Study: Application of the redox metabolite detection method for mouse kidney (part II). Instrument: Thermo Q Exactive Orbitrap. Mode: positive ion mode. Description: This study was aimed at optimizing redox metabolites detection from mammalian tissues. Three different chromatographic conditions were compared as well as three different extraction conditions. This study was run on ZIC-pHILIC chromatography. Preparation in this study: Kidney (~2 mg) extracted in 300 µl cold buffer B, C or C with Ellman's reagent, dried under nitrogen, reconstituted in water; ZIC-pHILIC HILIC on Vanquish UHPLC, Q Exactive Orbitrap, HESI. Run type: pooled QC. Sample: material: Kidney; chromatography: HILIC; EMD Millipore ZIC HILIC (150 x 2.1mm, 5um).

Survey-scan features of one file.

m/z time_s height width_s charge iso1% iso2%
300.994 488 1.8e6 18 1 14 18
343.161 488 1.7e6 16 1 18 -
247.057 489 3.3e6 15 1 6 -
365.174 491 2.2e6 13 1 19 5
259.092 492 4.4e6 15 1 11 -
314.182 494 3.5e6 15 1 15 3
192.050 494 3.1e6 27 1 7 -
574.095 496 5.1e6 15 1 18 4
276.144 498 1.1e7 13 1 12 1
118.086 502 9.3e6 16 1 6 -
183.086 502 1.2e6 18 1 7 -
262.128 504 3.1e6 13 1 13 -
205.068 505 2.6e7 18 1 7 1
248.113 511 3.1e6 13 1 11 -
241.129 513 1.8e7 15 1 11 1
212.095 513 4.3e6 52 - - -
200.103 513 3.0e6 16 1 8 -
174.087 513 1.6e6 19 1 8 -
176.128 513 1.6e6 16 1 8 -
263.073 513 1.1e6 19 1 11 -
214.032 514 1.3e6 21 1 7 -
234.077 516 1.1e6 16 1 8 -
232.042 517 1.6e6 19 1 7 -
203.052 519 9.4e6 16 1 7 -
286.139 519 5.4e6 18 1 13 -
205.118 519 2.9e6 15 1 10 -
383.116 519 2.6e6 12 1 15 -
217.068 519 1.1e6 13 1 10 -
349.100 519 1.1e6 15 1 13 9
191.102 520 5.5e6 15 1 8 -
351.158 520 3.7e6 15 1 16 4
229.118 520 1.6e6 49 1 11 -
146.165 520 1.4e6 37 - - -
441.163 523 4.3e7 15 1 20 3
120.065 523 1.3e7 15 1 5 -
156.077 525 8.2e7 12 1 6 -
165.088 525 5.8e6 13 - - -
355.068 525 2.5e6 13 1 10 4
110.071 526 2.4e6 13 - - -
133.074 526 2.0e6 4 - - -
198.097 528 3.0e6 29 - - -
162.112 529 1.1e7 6 1 6 -
666.132 529 4.4e6 15 1 28 -
296.065 529 4.2e6 6 - - -
306.154 529 3.3e6 12 - - -
132.071 529 3.2e6 17 - - -
118.086 529 3.2e6 6 - - -
160.133 529 1.1e6 4 - - -
132.066 531 5.9e6 19 1 6 -
263.146 531 3.8e6 15 - - -
281.095 531 1.5e6 9 - - -
132.118 531 1.1e6 20 - - -
258.123 532 6.5e6 6 - - -
74.096 532 5.6e6 20 - - -
336.087 532 3.7e6 12 - - -
125.000 532 2.6e6 6 - - -
446.159 532 2.2e6 13 1 22 -
132.077 533 6.1e8 20 1 0 -
133.080 533 2.6e7 20 1 2 -
90.055 533 2.6e7 7 1 5 -
362.083 533 4.6e6 15 1 15 -
344.146 533 1.5e6 13 - - -
361.087 533 1.3e6 16 - - -
114.066 535 3.0e6 12 - - -
487.198 535 2.5e6 13 - - -
283.109 535 1.2e6 22 - - -
361.165 535 1.1e6 16 - - -
132.073 536 4.1e6 13 - - -
258.079 536 2.0e6 9 - - -
90.055 538 2.6e7 13 1 5 -
515.213 538 2.2e7 16 1 20 5
262.102 538 3.7e6 17 - - -
258.136 538 2.9e6 14 - - -
134.081 538 2.9e6 16 - - -
162.112 539 1.2e8 6 - - -
389.179 539 2.6e7 14 1 11 2
258.098 539 2.2e7 19 - - -
280.092 539 2.1e7 19 - - -
258.124 539 1.7e7 12 - - -
104.107 539 9.5e6 9 1 7 -
258.091 539 8.4e6 19 - - -
133.074 539 7.2e6 19 - - -
132.082 539 5.2e6 10 - - -
261.117 539 3.4e6 20 - - -
247.128 539 3.3e6 15 - - -
258.132 539 3.2e6 22 - - -
114.066 539 2.8e6 9 - - -
370.052 539 1.8e6 16 - - -
180.086 539 1.5e6 12 - - -
232.091 539 1.3e6 26 - - -
194.117 539 1.3e6 12 - - -
215.069 539 1.1e6 13 - - -
115.050 539 1.1e6 17 - - -
98.984 541 2.0e6 12 - - -
132.037 541 1.3e6 19 - - -
443.131 541 1.2e6 16 - - -
284.106 542 4.3e6 20 - - -
71.073 542 1.7e6 19 - - -
86.096 542 1.7e6 12 - - -
132.084 542 1.7e6 17 - - -
304.150 542 1.2e6 16 - - -
261.604 542 1.1e6 14 - - -
258.110 544 2.9e9 20 1 9 1
230.095 544 2.3e7 28 1 10 -
104.107 544 9.9e6 9 - - -
259.107 544 9.5e6 19 - - -
605.173 544 6.0e6 12 1 25 -
125.000 544 5.8e6 17 - - -
130.050 545 5.9e6 4 - - -
442.128 545 4.9e6 22 - - -
184.073 545 3.8e6 19 - - -
695.133 545 2.1e6 12 1 23 -
258.218 547 3.4e6 17 - - -
129.066 547 3.3e6 14 - - -
194.066 547 1.9e6 22 - - -
108.011 547 1.3e6 22 - - -
348.070 548 1.7e8 16 1 11 2
598.099 548 2.2e6 13 - - -
723.114 548 1.6e6 9 - - -
441.131 548 1.5e6 22 - - -
177.039 549 1.3e7 22 1 7 -
143.048 549 4.0e6 19 - - -
141.018 549 2.5e6 20 - - -
126.022 551 2.0e8 19 1 2 5
251.036 551 2.2e7 14 1 4 10
136.061 551 3.2e6 19 - - -
376.051 551 2.7e6 13 - - -
626.080 551 1.5e6 10 - - -
127.021 551 1.5e6 16 - - -
110.027 552 4.2e6 9 - - -
501.066 552 2.8e6 12 - - -
229.118 552 2.2e6 13 - - -
170.058 552 2.2e6 13 - - -
147.069 552 1.1e6 10 - - -
520.084 554 1.2e6 9 2 34 -
73.789 555 1.9e6 15 - - -
789.131 555 1.5e6 15 - - -
147.076 557 3.1e8 13 1 0 1
130.050 557 1.3e8 15 1 5 -
664.116 557 5.5e7 16 1 24 6
332.561 557 5.1e7 13 2 25 -
148.080 557 1.7e7 13 1 2 -
74.096 557 1.3e7 10 1 5 -
110.027 557 8.6e6 4 - - -
84.044 557 6.3e6 12 - - -
148.004 557 3.0e6 23 - - -
133.061 557 2.7e6 16 - - -
148.073 557 2.6e6 13 - - -
542.068 557 2.6e6 15 - - -
101.071 557 1.9e6 7 - - -
144.982 557 1.1e6 164 - - -
146.092 560 2.9e6 16 1 10 -
73.790 560 1.9e6 10 - - -
73.789 560 1.3e6 10 - - -
123.055 561 7.5e6 16 1 5 -
337.079 562 1.6e6 13 1 15 -
148.060 564 6.6e6 9 - - -
156.077 564 3.5e6 16 - - -
189.123 564 1.8e6 16 1 8 14
261.144 564 1.6e6 15 1 19 -
333.086 565 2.4e7 38 1 13 4
74.096 565 6.5e6 25 - - -
190.118 565 3.1e6 15 1 8 -
174.040 565 1.2e6 28 - - -
233.113 567 4.1e6 12 1 12 -
360.141 570 1.9e6 15 1 12 -
269.113 570 1.4e6 13 1 14 -
219.097 573 2.8e6 13 1 9 -
148.060 574 1.7e8 6 - - -
156.077 574 4.9e6 18 1 8 -
355.068 574 3.4e6 16 1 9 5
102.055 574 1.6e6 6 - - -
345.127 574 1.5e6 12 1 14 -
104.071 576 5.0e6 15 1 5 -
323.145 576 2.7e6 15 1 16 -
298.176 576 1.7e6 21 1 16 -
146.165 576 1.5e6 25 - - -
263.123 576 1.4e6 19 - - -
175.071 576 1.1e6 13 - - -
384.115 576 1.1e6 13 1 17 -
227.114 577 1.1e7 13 1 10 -
84.044 577 3.6e6 7 - - -
170.042 577 1.7e6 10 - - -
148.055 579 1.3e6 10 - - -
76.039 580 6.1e6 18 - - -
332.145 580 3.1e6 12 1 12 -
148.060 582 2.6e8 12 1 6 1
130.050 582 4.5e7 15 - - -
212.095 582 6.1e6 133 1 9 6
238.045 582 4.0e6 15 1 7 -
102.055 582 3.8e6 10 1 5 -
106.050 582 2.1e6 18 1 4 -
371.057 582 1.2e6 15 1 14 -
118.061 583 7.4e7 19 1 4 1
84.044 583 5.1e6 7 1 6 -
309.129 583 2.9e6 13 1 13 -
453.101 583 1.2e6 10 - - -
431.119 585 3.1e6 13 1 14 -
425.044 585 2.2e6 15 - - -
216.063 588 4.7e7 16 1 5 -
